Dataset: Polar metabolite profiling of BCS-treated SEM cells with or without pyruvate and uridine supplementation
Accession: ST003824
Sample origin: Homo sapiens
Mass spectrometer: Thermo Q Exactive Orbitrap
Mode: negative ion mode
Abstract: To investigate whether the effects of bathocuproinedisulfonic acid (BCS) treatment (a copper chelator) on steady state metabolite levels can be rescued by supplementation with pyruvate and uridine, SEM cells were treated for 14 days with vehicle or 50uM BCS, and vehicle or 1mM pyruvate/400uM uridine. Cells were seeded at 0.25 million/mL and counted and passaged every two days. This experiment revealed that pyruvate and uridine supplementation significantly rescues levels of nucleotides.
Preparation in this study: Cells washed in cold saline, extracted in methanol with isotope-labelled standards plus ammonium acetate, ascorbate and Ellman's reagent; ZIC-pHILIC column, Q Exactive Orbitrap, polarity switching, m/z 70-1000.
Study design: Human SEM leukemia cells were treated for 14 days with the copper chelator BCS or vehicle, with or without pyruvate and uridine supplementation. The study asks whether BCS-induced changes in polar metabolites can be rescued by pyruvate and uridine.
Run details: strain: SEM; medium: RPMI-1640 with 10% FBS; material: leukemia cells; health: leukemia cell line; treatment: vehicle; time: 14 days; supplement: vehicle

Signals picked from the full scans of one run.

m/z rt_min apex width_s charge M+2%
144.975 18.00 1.3e6 31 - -
897.708 18.00 1.3e6 20 - -
526.827 18.00 9.3e5 16 1 -
838.062 18.00 9.2e5 16 - -
286.890 18.00 6.9e5 24 - -
772.249 18.00 6.4e5 19 - -
484.849 18.00 6.3e5 22 - -
352.862 18.00 6.3e5 23 - -
588.835 18.00 4.2e5 25 - -
458.826 18.00 3.1e5 13 - -
580.313 18.00 2.9e5 13 2 -
654.791 18.00 2.7e5 18 - -
574.820 18.00 2.3e5 7 - -
103.413 18.00 2.3e5 13 - -
683.777 18.00 1.7e5 12 - -
70.313 18.00 1.6e5 6 - -
284.958 18.00 1.5e5 9 - -
697.108 18.00 1.5e5 10 - -
458.909 18.00 1.4e5 6 - -
374.889 18.00 1.2e5 11 - -
127.003 18.00 1.2e5 6 - -
85.752 18.00 1.2e5 9 - -
417.861 18.00 1.1e5 6 - -
401.078 18.00 1.0e5 7 - -
256.926 18.02 1.1e6 28 - -
295.405 18.02 3.5e5 20 - -
294.938 18.02 2.0e5 26 - -
294.869 18.02 1.9e5 29 - -
628.830 18.02 1.6e5 16 - -
228.955 18.02 1.6e5 29 - -
440.923 18.02 1.4e5 25 - -
440.910 18.02 1.1e5 22 - -
489.853 18.02 9.5e4 23 - -
272.921 18.02 1.1e6 25 - -
789.407 18.02 9.3e5 22 - -
970.688 18.02 8.3e5 20 - -
950.692 18.02 8.3e5 20 - -
860.052 18.02 7.9e5 16 - -
163.963 18.02 7.8e5 32 - -
873.382 18.02 5.8e5 25 - -
633.296 18.02 5.8e5 19 - -
269.958 18.02 5.7e5 31 - -
613.300 18.02 5.7e5 22 1 -
845.229 18.02 5.4e5 15 - -
91.639 18.02 4.9e5 22 - -
792.245 18.02 4.7e5 22 2 -
79.865 18.02 3.8e5 13 - -
188.930 18.02 3.2e5 13 - -
270.928 18.02 2.7e5 15 - -
620.814 18.02 2.7e5 15 - -
673.798 18.02 2.6e5 12 - -
865.729 18.02 2.1e5 25 - -
832.744 18.02 2.0e5 12 - -
242.947 18.02 1.9e5 12 - -
73.978 18.02 1.9e5 7 - -
732.428 18.02 1.8e5 7 - -
82.087 18.02 1.6e5 7 - -
564.792 18.02 1.6e5 9 - -
76.200 18.02 1.5e5 9 - -
95.980 18.02 1.3e5 342 - -
100.219 18.02 1.3e5 22 - -
469.851 18.02 1.1e5 22 - -
555.809 18.02 8.3e4 14 - -
375.870 18.02 7.0e4 6 - -
294.931 18.04 1.5e5 26 - -
449.861 18.04 8.8e4 25 - -
482.870 18.05 1.3e6 25 1 -
296.907 18.05 8.8e5 25 - -
362.891 18.05 8.6e5 25 - -
522.862 18.05 6.9e5 25 - -
480.852 18.05 6.8e5 25 - -
164.964 18.05 6.7e5 29 - -
754.087 18.05 6.4e5 22 - -
666.783 18.05 5.8e5 20 - -
895.372 18.05 4.4e5 19 - -
228.941 18.05 4.3e5 26 - -
162.965 18.05 4.2e5 26 - -
878.214 18.05 3.6e5 18 - -
294.921 18.05 3.6e5 15 - -
548.828 18.05 3.3e5 23 - -
156.955 18.05 2.7e5 16 - -
134.973 18.05 2.6e5 31 - -
692.785 18.05 2.4e5 15 - -
185.976 18.05 2.3e5 28 - -
754.421 18.05 2.0e5 10 3 -
767.750 18.05 1.8e5 19 - -
220.918 18.05 1.5e5 19 - -
73.029 18.05 1.2e5 6 - -
567.830 18.07 2.5e5 20 - -
908.710 18.07 1.2e6 23 - -
164.978 18.07 1.0e6 34 - -
802.740 18.07 8.5e5 26 - -
719.766 18.07 7.9e5 23 - -
739.261 18.07 6.8e5 22 - -
983.677 18.07 6.3e5 16 - -
309.951 18.07 5.1e5 27 - -
400.895 18.07 3.6e5 25 - -
248.895 18.07 2.4e5 18 - -
244.963 18.07 2.3e5 16 - -
600.816 18.07 2.3e5 3 - -
165.973 18.07 2.2e5 16 - -
984.178 18.07 2.1e5 13 - -
812.747 18.07 2.0e5 12 - -
163.015 18.07 1.9e5 19 - -
315.401 18.07 1.7e5 15 - -
70.312 18.07 1.4e5 4 - -
228.842 18.07 1.3e5 4 - -
73.727 18.07 1.1e5 25 - -
694.804 18.07 1.0e5 22 - -
634.298 18.07 9.5e4 16 - -
699.776 18.07 9.1e4 8 - -
230.936 18.10 1.2e6 29 - -
864.723 18.10 1.1e6 23 - -
732.094 18.10 5.3e5 23 - -
171.960 18.10 4.4e5 28 - -
162.953 18.10 4.3e5 18 - -
203.986 18.10 3.9e5 31 - -
334.875 18.10 3.2e5 12 - -
167.961 18.10 3.0e5 34 - -
898.709 18.10 3.0e5 19 - -
838.396 18.10 2.6e5 22 - -
825.062 18.10 2.5e5 18 - -
257.922 18.10 2.3e5 18 - -
646.791 18.10 2.1e5 6 - -
228.916 18.10 2.0e5 15 - -
191.950 18.10 1.7e5 34 - -
311.938 18.10 1.5e5 20 - -
979.346 18.10 1.4e5 7 - -
454.851 18.10 1.4e5 13 - -
93.861 18.10 1.1e5 7 - -
334.735 18.10 1.1e5 10 - -
313.917 18.10 9.2e4 13 - -
363.886 18.12 2.3e5 21 - -
375.922 18.12 1.6e5 19 - -
315.902 18.12 5.8e4 10 - -
96.988 18.12 1.3e6 34 - -
228.920 18.12 5.8e5 29 - -
726.779 18.12 3.1e5 20 - -
860.386 18.12 2.9e5 12 - -
122.963 18.12 2.6e5 18 - -
297.914 18.12 2.1e5 27 - -
648.118 18.12 2.0e5 4 - -
228.838 18.12 1.9e5 4 - -
162.905 18.12 1.6e5 13 - -
228.950 18.12 1.2e5 28 - -
205.974 18.12 1.1e5 7 - -
122.931 18.12 1.1e5 12 - -
139.001 18.12 1.1e5 6 - -
70.313 18.12 9.3e4 9 - -
294.771 18.12 8.5e4 10 - -
773.254 18.12 7.8e4 6 - -
390.922 18.12 7.7e4 23 - -
124.972 18.15 2.8e5 35 - -
294.890 18.15 2.6e5 12 - -
306.922 18.15 1.8e5 20 - -
168.962 18.15 1.7e5 18 - -
85.752 18.15 9.8e4 7 - -
402.372 18.15 8.8e4 9 - -
116.962 18.15 8.7e4 6 - -
484.877 18.15 7.8e4 7 - -
115.001 18.15 6.2e4 6 - -
172.958 18.17 2.5e5 24 - -
229.019 18.17 8.1e4 4 - -
228.947 18.19 1.8e5 13 - -
127.003 18.19 1.3e5 6 - -
71.013 18.19 1.2e5 9 - -
803.072 18.19 1.2e5 6 - -
122.963 18.22 2.1e5 6 - -
372.893 18.22 1.4e5 32 - -
163.015 18.22 1.3e5 13 - -
523.864 18.22 6.0e4 6 - -
294.767 18.22 5.8e4 10 - -
266.929 18.24 1.3e5 22 - -
412.885 18.24 1.1e5 11 - -
231.942 18.24 6.6e4 6 - -
122.972 18.27 1.9e5 10 - -
188.931 18.27 1.7e5 9 - -
852.714 18.29 1.1e5 7 - -
124.001 18.32 1.7e5 9 - -
101.989 18.32 7.8e4 9 - -
134.985 18.32 5.9e4 14 - -
640.781 18.34 1.3e5 9 - -
138.941 18.34 5.9e5 6 - -
408.855 18.34 4.6e5 9 1 -
746.746 18.34 1.8e5 9 - -
799.730 18.34 1.6e5 7 - -
779.734 18.34 1.5e5 9 - -
567.801 18.34 1.3e5 6 - -
620.785 18.34 1.1e5 9 1 -
885.698 18.34 9.5e4 6 - -
355.872 18.36 4.2e5 10 - -
673.769 18.36 1.7e5 7 1 -
668.764 18.36 1.0e5 10 - -
587.797 18.36 6.1e4 10 1 -
522.805 18.37 6.1e5 9 1 8
562.799 18.37 3.9e5 9 1 10
840.705 18.37 3.1e5 9 - -
375.869 18.37 3.1e5 10 - -
734.737 18.37 2.8e5 9 - -
946.670 18.37 1.8e5 9 - -
726.750 18.37 1.6e5 7 - -
693.765 18.37 1.6e5 9 - -
905.694 18.37 9.7e4 6 - -
461.836 18.37 7.3e4 8 - -
115.003 18.37 7.0e4 6 - -
628.772 18.39 4.1e5 9 1 9
456.834 18.39 1.0e6 9 1 -
284.898 18.39 1.3e5 9 - -
200.957 18.39 1.0e5 16 - -
288.895 18.39 9.3e4 11 - -
681.756 18.39 8.7e4 6 1 -
787.720 18.39 8.4e4 6 - -
432.873 18.39 8.0e4 9 - -
807.716 18.39 7.6e4 6 - -
575.788 18.39 5.9e4 5 - -
578.773 18.41 1.5e5 8 - -
326.908 18.41 1.1e5 9 - -
648.769 18.41 9.2e4 6 1 -
856.679 18.42 1.4e5 6 - -
750.713 18.42 1.3e5 6 - -
392.880 18.42 9.8e4 11 - -
689.743 18.42 8.6e4 5 - -
636.760 18.42 7.6e4 5 - -
272.900 18.42 7.3e4 9 - -
656.755 18.42 6.8e4 6 - -
595.784 18.42 6.8e4 6 - -
538.779 18.44 2.7e5 9 1 14
644.746 18.44 1.5e5 7 1 20
363.859 18.44 1.3e5 8 - -
180.932 18.44 1.3e5 12 - -
424.828 18.44 1.3e5 7 - -
766.687 18.44 1.0e5 8 - -
872.652 18.44 1.0e5 6 - -
383.856 18.44 7.6e4 6 - -
664.742 18.44 5.9e4 3 - -
432.815 18.46 7.0e5 8 1 11
472.808 18.46 3.6e5 8 - -
366.844 18.47 8.4e5 9 1 16
286.916 18.47 1.6e5 11 - -
660.720 18.47 1.3e5 6 1 16
220.944 18.47 1.2e5 12 - -
594.747 18.47 1.0e5 7 - -
782.661 18.47 7.3e4 6 - -
124.001 18.47 6.3e4 5 - -
554.755 18.49 1.8e5 7 - -
676.696 18.49 9.2e4 6 - -
342.882 18.49 6.4e4 9 - -
326.851 18.49 1.4e6 9 1 14
448.789 18.49 4.8e5 8 1 19
262.877 18.49 2.9e5 11 - -
488.782 18.49 2.8e5 6 1 25
156.952 18.49 1.8e5 18 - -
440.802 18.49 7.3e4 9 1 -
382.818 18.51 6.0e5 10 1 20
570.729 18.51 1.6e5 8 - -
610.723 18.51 7.5e4 8 - -
504.755 18.52 1.9e5 8 - -
161.957 18.52 1.6e5 17 - -
200.942 18.52 1.6e5 18 - -
304.869 18.52 7.9e4 9 - -
692.669 18.52 7.3e4 6 1 43
626.696 18.52 6.2e4 8 - -
342.825 18.54 1.1e6 13 1 20
464.763 18.54 4.2e5 9 1 24
194.908 18.54 2.9e5 17 - -
586.702 18.54 1.2e5 8 - -
180.952 18.54 1.2e5 15 - -
708.643 18.54 7.6e4 6 - -
302.890 18.54 7.4e4 12 - -
830.580 18.54 6.4e4 8 - -
93.019 18.54 6.3e4 25 - -
564.721 18.57 5.8e4 12 - -
520.729 18.59 1.5e5 12 - -
602.676 18.59 1.2e5 12 - -
398.792 18.60 4.3e5 14 1 28
320.843 18.60 1.5e5 17 - -
480.737 18.62 2.9e5 20 1 41
139.975 18.62 1.1e6 25 - -
358.799 18.62 8.0e5 19 1 26
74.968 18.62 1.5e5 26 - -
536.702 18.62 1.1e5 21 - -
97.984 18.62 1.1e5 26 - -
618.652 18.62 8.9e4 23 - -
580.694 18.62 6.8e4 23 - -
177.931 18.62 6.8e4 20 - -
222.891 18.62 6.4e4 17 - -
240.857 18.62 6.1e4 15 - -
196.926 18.62 6.0e4 15 - -
98.949 18.62 5.8e4 20 - -
336.817 18.64 2.7e5 18 1 -
294.826 18.64 2.1e5 17 - -
416.764 18.64 1.1e5 19 - -
458.755 18.64 7.0e4 12 - -
95.986 18.65 1.3e6 25 - -
414.766 18.65 3.2e5 22 - -
156.913 18.65 1.7e5 19 - -
216.916 18.65 5.7e4 22 - -
198.905 18.67 1.3e6 20 1 14
154.915 18.67 1.2e6 20 - -
244.905 18.67 6.9e5 3 - -
310.877 18.67 2.8e5 4 - -
366.844 18.67 2.2e5 3 - -
432.815 18.67 1.0e5 3 - -
141.974 18.67 8.1e4 23 - -
488.781 18.67 7.5e4 3 - -
292.827 18.70 8.0e5 16 - -
238.859 18.70 7.3e5 17 - -
374.773 18.70 4.0e5 19 1 38
162.947 18.70 1.5e5 25 - -
498.709 18.70 1.2e5 22 - -
338.815 18.70 9.7e4 15 - -
596.668 18.70 8.4e4 20 - -
436.773 18.70 8.3e4 17 - -
237.864 18.70 8.2e4 17 - -
119.001 18.70 8.1e4 28 - -
114.980 18.70 7.7e4 26 - -
474.729 18.70 7.4e4 17 - -
432.738 18.70 7.0e4 18 - -
298.861 18.70 6.8e4 15 - -
496.711 18.72 2.7e5 22 - -
512.685 18.72 1.0e5 19 - -
634.625 18.72 7.0e4 18 - -
552.676 18.72 6.6e4 20 - -
514.683 18.72 6.0e4 17 - -
430.740 18.72 1.5e5 19 - -
118.963 18.72 5.8e4 25 - -
244.906 18.77 1.4e6 3 - -
310.877 18.77 1.3e6 5 - -
326.852 18.77 7.7e5 3 - -
366.844 18.77 5.3e5 3 - -
382.818 18.77 2.9e5 3 - -
448.789 18.77 2.5e5 3 - -
328.850 18.77 1.1e5 5 - -
504.755 18.77 9.7e4 3 - -
384.816 18.77 6.6e4 3 - -
116.962 18.80 8.6e4 6 - -
135.030 18.85 5.0e5 11 - -
310.877 18.98 1.2e5 3 - -
228.932 18.98 9.0e4 5 - -
350.870 18.98 8.5e4 3 - -
432.816 18.98 7.0e4 3 - -
111.009 19.06 3.8e5 60 - -
135.030 19.09 5.4e5 13 - -
326.851 19.09 1.8e5 19 - -
112.988 19.09 6.2e4 8 - -
448.789 19.12 7.9e4 15 - -
366.844 19.14 1.1e5 14 - -
432.815 19.14 6.0e4 16 - -
244.906 19.14 2.3e5 29 - -
94.993 19.22 3.6e5 53 - -
112.988 19.22 6.0e4 8 - -
99.009 19.25 2.5e5 23 - -
80.965 19.25 2.4e5 19 - -
310.877 19.27 1.3e5 36 - -
350.870 19.27 7.7e4 31 - -
128.035 19.30 2.1e5 19 - -
111.009 19.32 3.8e5 20 - -
400.868 19.40 1.1e5 3 - -
416.841 19.40 6.3e4 29 - -
112.988 19.48 6.1e4 8 - -
400.868 19.50 7.9e4 3 - -
117.019 19.51 3.4e5 13 - -
80.965 19.51 2.5e5 27 - -
366.970 19.55 6.9e4 31 - -
93.019 19.56 5.8e4 17 - -
112.988 19.58 5.9e4 6 - -
94.993 19.61 3.7e5 11 - -
111.009 19.66 4.1e5 19 - -
117.019 19.66 4.0e5 6 - -
99.009 19.66 2.5e5 16 - -
112.988 19.66 6.0e4 9 - -
135.030 19.77 5.5e5 33 - -
117.019 19.77 3.6e5 9 - -
94.993 19.79 3.7e5 8 - -
334.896 19.89 1.3e5 3 - -
400.868 19.89 1.2e5 3 - -
128.035 19.92 2.6e5 38 - -
135.030 19.95 6.3e5 11 - -
80.965 19.95 2.2e5 8 - -
